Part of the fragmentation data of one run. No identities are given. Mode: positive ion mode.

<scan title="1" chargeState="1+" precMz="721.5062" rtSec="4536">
<mz_array>96.8722 100.1120 140.9826 180.1439 184.0732 185.0767 292.7255 333.8010 351.9652 436.3477 462.6734 620.2308 675.6656</mz_array>
<intensity_array>4 13 3 4 100 18 4 5 5 5 4 4 4</intensity_array>
</scan>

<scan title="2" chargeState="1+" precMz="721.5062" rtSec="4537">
<mz_array>183.9829 193.0835 361.1968 545.3951 591.3871 622.3685 647.4948 661.4733 665.5664 685.2885 686.4108 703.0135 703.7286 704.6310</mz_array>
<intensity_array>25 9 9 9 7 8 19 64 9 11 9 41 100 31</intensity_array>
</scan>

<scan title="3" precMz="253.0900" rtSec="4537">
<mz_array>100.1122 108.9266 116.9682 126.9373 132.9630 150.9735 168.9841 195.0363 211.0309 235.1673</mz_array>
<intensity_array>6 43 5 11 15 4 100 4 20 4</intensity_array>
</scan>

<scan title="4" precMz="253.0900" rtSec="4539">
<mz_array>100.1204 109.1501 168.9648 193.0299 195.1245 197.1279 207.1686 211.0085 217.1432 225.2096 235.1540 236.1559</mz_array>
<intensity_array>3 3 6 15 17 3 8 100 10 5 57 3</intensity_array>
</scan>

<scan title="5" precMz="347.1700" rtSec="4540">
<mz_array>109.1392 123.0586 151.0510 235.2039 237.0931 275.1223 287.1378 289.1355 301.1863 303.1653 305.0991 311.1257 329.2094 330.2231</mz_array>
<intensity_array>7 9 6 10 11 7 18 10 9 6 17 12 100 40</intensity_array>
</scan>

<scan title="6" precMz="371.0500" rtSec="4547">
<mz_array>100.1380 129.0022 146.9738 194.9749 241.1216 259.1057 294.9624 311.0841 328.9242 329.7080 352.1963 353.1710 354.2042 355.0474</mz_array>
<intensity_array>7 25 21 18 25 84 13 17 100 7 9 54 9 44</intensity_array>
</scan>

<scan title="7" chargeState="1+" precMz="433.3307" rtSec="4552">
<mz_array>85.0844 99.0733 127.0529 141.0594 149.0218 210.9689 275.0478 289.0536 293.0960 307.1378 320.8695 322.8791 415.4233 416.2504</mz_array>
<intensity_array>30 16 58 60 17 5 100 97 27 27 30 23 19 5</intensity_array>
</scan>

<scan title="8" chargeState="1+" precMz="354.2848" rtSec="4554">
<mz_array>103.0757 175.0516 337.2301</mz_array>
<intensity_array>100 69 31</intensity_array>
</scan>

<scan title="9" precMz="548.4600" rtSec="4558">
<mz_array>100.1121 101.1154 121.1002 305.1395 306.1409</mz_array>
<intensity_array>100 10 3 3 4</intensity_array>
</scan>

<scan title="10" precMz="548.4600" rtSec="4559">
<mz_array>305.1183 306.1029 418.2910 448.3976 449.3346 475.5137 488.3934 492.5551 503.4671 512.2629 513.3768 530.3605 531.4026 539.9130</mz_array>
<intensity_array>9 14 13 16 47 17 16 8 9 11 18 100 60 9</intensity_array>
</scan>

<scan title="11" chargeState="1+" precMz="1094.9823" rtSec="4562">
<mz_array>793.7528 811.7570 821.9089 981.9365 990.3667 1035.0259 1049.1897 1051.0721 1059.1591 1060.1837 1067.1956 1076.2949 1077.3660 1078.1688</mz_array>
<intensity_array>13 5 6 4 6 7 5 7 7 9 6 21 100 46</intensity_array>
</scan>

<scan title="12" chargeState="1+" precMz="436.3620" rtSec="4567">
<mz_array>100.0514 322.9380 324.0313 324.8907 337.3184 378.2931 391.2332 400.3659 401.3498 417.4453 418.3365 419.3527</mz_array>
<intensity_array>100 5 3 5 5 4 96 4 3 4 27 11</intensity_array>
</scan>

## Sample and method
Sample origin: Mus musculus
Acquired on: LTQ Orbitrap Velos
Preparation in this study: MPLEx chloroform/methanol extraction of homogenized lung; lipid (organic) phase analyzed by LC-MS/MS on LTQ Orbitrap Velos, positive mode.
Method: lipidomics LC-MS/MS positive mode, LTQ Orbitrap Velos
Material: lung
Time: 1 days
Project: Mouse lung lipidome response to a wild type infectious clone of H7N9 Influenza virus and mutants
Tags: omics, lipidomics, H7N9
